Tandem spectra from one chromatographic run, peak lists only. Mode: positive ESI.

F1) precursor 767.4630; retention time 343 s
303.171|84.2 304.177|16.7 332.187|100.0 333.191|20.7 350.198|45.9 351.200|8.3 457.272|15.6 475.283|13.7 622.353|16.5 749.451|10.4

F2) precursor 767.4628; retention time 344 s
303.172|91.1 304.174|18.9 332.187|100.0 333.190|19.6 350.197|40.7 457.271|15.9 475.284|10.5 622.352|16.3 624.367|9.0 749.454|9.7

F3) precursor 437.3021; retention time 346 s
125.096|5.7 141.068|5.0 204.176|34.1 205.180|4.8 267.208|37.7 268.211|6.5 276.197|27.6 321.220|5.1 339.229|16.3 435.274|100.0

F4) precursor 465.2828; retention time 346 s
105.068|17.7 109.101|17.8 147.118|18.5 189.164|25.0 253.194|15.4 411.291|23.1 413.307|22.0 445.345|15.4 463.268|75.5 465.283|100.0

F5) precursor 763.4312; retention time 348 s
301.154|15.8 303.171|26.7 332.187|27.9 348.185|19.4 495.254|20.2 513.260|25.7 620.336|56.2 621.341|24.1 638.347|100.0 639.348|35.1

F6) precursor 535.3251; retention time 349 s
158.093|3.5 175.119|5.0 393.224|2.7 419.245|6.6 477.280|3.8 498.370|3.4 532.374|2.7 533.312|15.1 533.408|100.0 535.326|23.8

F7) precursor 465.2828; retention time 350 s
121.101|8.5 135.117|13.5 147.117|10.0 161.132|11.3 213.166|8.4 413.304|13.7 462.252|10.6 463.272|52.1 463.307|39.3 465.284|100.0

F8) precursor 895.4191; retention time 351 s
177.055|9.3 328.118|7.3 453.205|14.3 493.198|23.5 618.282|48.8 619.287|17.3 743.368|100.0 744.373|48.5 745.377|12.0 895.418|25.2

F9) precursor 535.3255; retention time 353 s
184.073|22.6 319.155|11.3 335.187|11.2 419.242|24.8 477.286|11.0 491.312|10.9 532.369|23.3 533.313|71.9 533.382|69.0 535.324|100.0

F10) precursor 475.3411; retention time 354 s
135.117|2.5 145.102|2.3 147.117|2.6 149.097|2.6 161.134|2.3 165.092|2.4 449.263|2.4 473.253|5.7 473.322|4.5 475.342|100.0

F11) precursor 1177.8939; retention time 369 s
339.270|5.6 357.281|100.0 358.284|26.3 359.287|3.7 375.291|26.1 376.294|7.3

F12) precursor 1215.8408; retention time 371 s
437.266|2.2 805.535|3.3 806.536|2.1 823.546|100.0 824.549|51.5 825.550|14.6 826.553|2.9 827.540|2.1 1215.837|2.0

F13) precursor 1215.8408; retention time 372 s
435.252|12.1 819.512|13.9 820.517|10.8 821.531|100.0 822.533|48.1 823.544|78.4 824.548|37.4 825.544|15.2 826.540|4.7 827.542|4.0

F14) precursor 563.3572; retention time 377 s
257.165|9.7 421.257|4.9 445.256|4.9 447.273|11.9 503.300|4.1 505.319|5.2 545.307|3.8 560.334|7.7 561.343|69.2 563.358|100.0

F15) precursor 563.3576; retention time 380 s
125.097|4.6 257.167|18.9 445.257|6.4 447.274|10.3 503.305|7.5 505.318|6.6 543.321|4.6 560.328|6.6 561.344|82.7 563.358|100.0

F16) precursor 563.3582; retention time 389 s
363.219|6.4 421.261|12.8 447.274|13.5 448.278|6.2 489.287|5.1 503.302|4.8 505.318|10.3 560.330|8.0 561.342|79.7 563.357|100.0

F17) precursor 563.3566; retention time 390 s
345.205|5.6 421.260|9.0 445.257|9.7 447.274|16.6 503.299|5.9 505.319|9.9 506.316|5.9 560.328|7.9 561.343|91.5 563.358|100.0

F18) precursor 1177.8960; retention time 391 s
339.271|5.6 357.282|100.0 358.285|26.6 359.288|3.3 375.292|20.4 376.295|5.9 767.589|3.5 785.599|20.0 786.603|11.0 787.606|2.8

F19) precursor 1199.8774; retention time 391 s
415.285|100.0 416.289|26.5 417.292|4.3 433.296|12.2 434.299|3.1 807.582|21.1 808.585|11.7 809.588|3.1

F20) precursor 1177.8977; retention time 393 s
339.271|15.7 357.282|100.0 358.285|63.2 359.288|8.0 375.293|40.8 376.296|10.9 393.303|4.4 767.590|6.3 785.600|26.8 786.604|16.7

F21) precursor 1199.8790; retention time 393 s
415.286|100.0 416.289|26.5 417.292|4.2 433.296|11.8 434.300|3.1 807.582|19.4 808.586|10.5 809.589|2.7

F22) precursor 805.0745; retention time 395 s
357.282|13.9 358.286|3.6 413.270|6.0 415.286|100.0 416.289|19.8 417.292|2.3 433.296|12.9 434.299|2.6 608.424|3.4 608.926|2.8

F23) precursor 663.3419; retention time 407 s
84.083|7.8 227.130|11.3 249.113|24.7 437.220|9.1 475.245|12.0 647.502|19.3 660.387|8.7 661.357|23.0 661.398|36.1 663.345|100.0

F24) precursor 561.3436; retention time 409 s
227.129|8.3 401.234|8.2 403.250|8.4 421.256|9.9 445.255|10.5 447.276|10.2 503.302|8.8 545.313|9.1 559.326|57.8 561.343|100.0

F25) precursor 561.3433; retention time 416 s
107.086|10.4 133.100|10.0 345.206|10.3 445.265|11.1 447.273|16.3 469.407|19.4 505.316|15.4 559.327|50.4 559.359|34.1 561.339|100.0

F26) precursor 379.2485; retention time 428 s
123.080|3.9 137.097|3.3 161.133|3.5 249.147|4.5 317.179|14.8 335.190|21.3 336.191|4.7 353.201|12.0 377.267|4.7 379.247|100.0

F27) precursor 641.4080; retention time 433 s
215.056|1.1 227.128|1.3 371.171|1.0 521.266|1.8 539.280|3.2 540.269|1.0 557.287|2.2 638.396|1.0 639.379|2.4 641.409|100.0

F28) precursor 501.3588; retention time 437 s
97.102|3.8 125.097|6.5 227.131|5.2 413.240|3.9 431.252|4.3 469.368|5.7 498.362|3.5 499.310|8.3 499.380|60.9 501.359|100.0

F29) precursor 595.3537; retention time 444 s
133.086|3.9 180.103|24.3 301.157|80.8 302.160|15.9 365.138|3.4 451.232|3.2 592.409|3.8 593.354|9.7 593.680|4.8 595.352|100.0

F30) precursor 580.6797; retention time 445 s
133.087|5.4 365.137|6.0 451.232|4.7 577.343|5.7 577.409|4.3 578.337|3.3 578.374|3.8 578.672|8.5 579.012|7.0 580.677|100.0

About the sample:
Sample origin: Homo sapiens
Acquired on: maXis
Study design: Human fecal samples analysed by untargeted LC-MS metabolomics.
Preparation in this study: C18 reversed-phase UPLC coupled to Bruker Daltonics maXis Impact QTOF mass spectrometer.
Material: feces
Method: C18 reversed-phase UPLC, Bruker maXis Impact QTOF
Dataset: ONR - Human- QTOF
Tags: human, fecal
Repository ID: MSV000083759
